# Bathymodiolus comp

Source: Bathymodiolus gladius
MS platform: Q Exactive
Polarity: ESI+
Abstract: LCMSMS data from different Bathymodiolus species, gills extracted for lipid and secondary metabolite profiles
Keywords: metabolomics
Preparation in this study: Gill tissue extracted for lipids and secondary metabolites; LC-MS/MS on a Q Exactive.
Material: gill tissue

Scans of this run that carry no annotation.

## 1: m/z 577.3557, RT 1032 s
```text
89.0601 : 0.02
90.9767 : 0.02
91.0578 : 0.02
122.1358 : 0.01
203.8722 : 0.01
243.0017 : 0.01
248.7590 : 0.02
250.1763 : 0.02
272.8730 : 0.11
285.0092 : 0.02
323.0316 : 0.01
417.5045 : 0.01
505.3298 : 0.05
577.3528 : 1.00
```

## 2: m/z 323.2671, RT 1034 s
```text
57.0706 : 0.03
59.0499 : 0.22
101.0602 : 0.05
112.9580 : 0.06
115.0758 : 0.03
130.9683 : 0.03
131.0706 : 0.04
160.9601 : 0.03
232.8349 : 0.07
250.8460 : 0.03
256.8795 : 0.03
262.2142 : 1.00
263.2176 : 0.07
264.2303 : 0.04
269.8936 : 0.05
276.8258 : 0.03
294.8359 : 0.39
295.8367 : 0.05
298.8737 : 0.04
308.2438 : 0.04
323.2663 : 0.15
```

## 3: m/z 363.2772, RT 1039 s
```text
57.0707 : 0.06
59.0499 : 0.07
71.0862 : 0.03
83.0860 : 0.02
89.0604 : 0.08
184.9799 : 0.03
266.2478 : 1.00
267.2512 : 0.09
297.0650 : 0.06
301.2550 : 0.03
302.2246 : 0.98
303.2288 : 0.06
336.8040 : 0.07
348.8540 : 0.02
```

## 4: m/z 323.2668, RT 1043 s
```text
57.0707 : 0.03
59.0500 : 0.20
73.0655 : 0.03
83.0862 : 0.03
95.0859 : 0.03
101.0603 : 0.05
112.9580 : 0.07
117.0914 : 0.03
128.9706 : 0.02
130.9685 : 0.03
131.0704 : 0.05
232.8353 : 0.05
246.9110 : 0.04
250.8465 : 0.03
250.8826 : 0.02
256.8788 : 0.04
262.2142 : 1.00
263.2180 : 0.08
264.2294 : 0.05
269.8925 : 0.06
276.8250 : 0.03
294.8359 : 0.42
295.8376 : 0.06
298.8724 : 0.03
300.8686 : 0.03
308.2440 : 0.05
323.2657 : 0.14
```

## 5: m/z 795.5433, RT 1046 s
```text
128.1404 : 0.02
151.1379 : 0.02
224.1912 : 0.02
264.7251 : 0.02
293.3013 : 0.02
573.3150 : 0.02
593.2255 : 0.02
710.7158 : 0.02
740.3428 : 0.02
795.5438 : 1.00
```

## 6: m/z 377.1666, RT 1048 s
```text
59.0498 : 0.05
90.9774 : 0.02
271.1937 : 0.12
289.2055 : 0.10
297.2098 : 0.09
313.2057 : 0.05
315.2203 : 1.00
316.2247 : 0.07
333.2307 : 0.17
336.8025 : 0.07
377.1659 : 0.30
```

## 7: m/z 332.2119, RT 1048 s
```text
91.0544 : 0.03
98.9846 : 0.22
176.9888 : 0.02
190.9532 : 0.02
240.2683 : 0.02
242.8645 : 0.02
259.8784 : 0.03
260.8747 : 0.09
268.2635 : 0.10
269.2667 : 0.25
270.2698 : 0.82
271.2726 : 0.07
286.8546 : 0.03
303.8675 : 0.03
304.8647 : 0.12
332.2122 : 1.00
```

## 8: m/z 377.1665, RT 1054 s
```text
59.0499 : 0.02
90.9771 : 0.04
271.1938 : 0.13
272.8746 : 0.04
289.2039 : 0.13
297.2104 : 0.09
297.2408 : 0.02
313.2057 : 0.05
315.2204 : 1.00
316.2238 : 0.06
333.2303 : 0.14
336.8031 : 0.09
377.1657 : 0.31
```

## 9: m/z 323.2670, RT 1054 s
```text
57.0706 : 0.03
59.0499 : 0.22
69.0706 : 0.03
73.0654 : 0.03
83.0861 : 0.03
97.1019 : 0.03
101.0601 : 0.06
112.9575 : 0.05
115.0758 : 0.02
131.0704 : 0.05
232.8352 : 0.06
246.9109 : 0.03
250.8461 : 0.04
262.2141 : 1.00
263.2174 : 0.07
264.2292 : 0.05
269.8937 : 0.04
276.8261 : 0.04
276.8650 : 0.03
294.8360 : 0.41
294.8724 : 0.03
295.8375 : 0.05
298.8722 : 0.03
308.2438 : 0.04
323.2673 : 0.13
```

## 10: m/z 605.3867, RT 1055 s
```text
104.1072 : 0.02
201.2199 : 0.01
204.1954 : 0.01
605.3868 : 1.00
```

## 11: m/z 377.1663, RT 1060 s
```text
59.0498 : 0.03
90.9772 : 0.03
271.1939 : 0.14
289.2053 : 0.08
297.2105 : 0.07
297.2402 : 0.03
313.2061 : 0.04
315.2204 : 1.00
316.2240 : 0.04
333.2313 : 0.14
336.8032 : 0.06
377.1647 : 0.26
```

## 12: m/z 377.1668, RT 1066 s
```text
66.9538 : 0.04
271.1942 : 0.13
289.2046 : 0.10
297.2074 : 0.08
313.2045 : 0.06
315.2204 : 1.00
316.2224 : 0.06
333.2308 : 0.14
336.8012 : 0.03
377.1657 : 0.21
```
